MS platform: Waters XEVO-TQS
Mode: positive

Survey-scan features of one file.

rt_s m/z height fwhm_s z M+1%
704 460.480 1.2e7 19 - -
708 612.889 1.2e7 19 - -
710 91.159 1.2e7 19 - -
712 798.767 1.3e7 13 - -
713 91.095 1.2e7 32 - -
714 90.967 1.3e7 16 - -
718 750.570 1.2e7 17 - -
725 751.146 1.4e7 46 - -
726 760.747 1.2e7 26 - -
728 387.760 1.3e7 11 - -
728 798.895 1.2e7 36 - -
729 751.210 1.3e7 50 - -
731 325.857 1.3e7 33 - -
741 760.939 1.2e7 13 - -
743 91.031 1.2e7 22 - -
746 362.794 1.3e7 23 - -
749 687.139 1.3e7 134 - -
750 305.756 1.5e7 17 - -
750 570.067 1.3e7 43 - -
751 460.480 1.5e7 63 - -
751 267.858 1.2e7 17 - -
752 687.203 1.2e7 15 - -
754 751.146 1.2e7 22 - -
757 612.505 1.3e7 24 - -
761 834.290 1.2e7 17 - -
763 325.857 1.3e7 79 - -
763 362.794 1.2e7 6 - -
764 331.555 1.7e7 22 - -
765 750.890 1.5e7 33 - -
768 751.018 1.4e7 60 - -
773 401.907 1.3e7 125 - -
774 387.760 1.3e7 24 - -
778 760.683 1.5e7 125 - -
785 834.226 1.2e7 18 - -
787 750.954 1.3e7 37 - -
792 305.756 1.3e7 41 - -
794 761.003 1.3e7 37 - -
796 331.555 1.5e7 48 - -
798 180.791 1.6e7 130 - -
803 91.095 1.2e7 7 - -
808 181.175 1.6e7 130 - -
808 180.727 1.5e7 85 - -
809 761.067 1.3e7 80 - -
811 761.003 1.2e7 10 - -
812 387.760 1.3e7 20 - -
813 460.480 1.3e7 67 - -
813 334.884 1.2e7 51 - -
814 760.939 1.3e7 56 - -
816 834.226 1.2e7 17 - -
817 180.663 1.3e7 86 - -
826 831.410 1.3e7 84 - -
828 760.875 1.3e7 98 - -
830 687.203 1.3e7 41 - -
838 460.415 1.3e7 23 - -
846 760.619 1.3e7 43 - -
848 834.226 1.3e7 16 - -
850 761.003 1.4e7 76 - -
850 387.760 1.2e7 75 - -
875 687.139 1.3e7 20 - -
876 305.756 1.2e7 36 - -
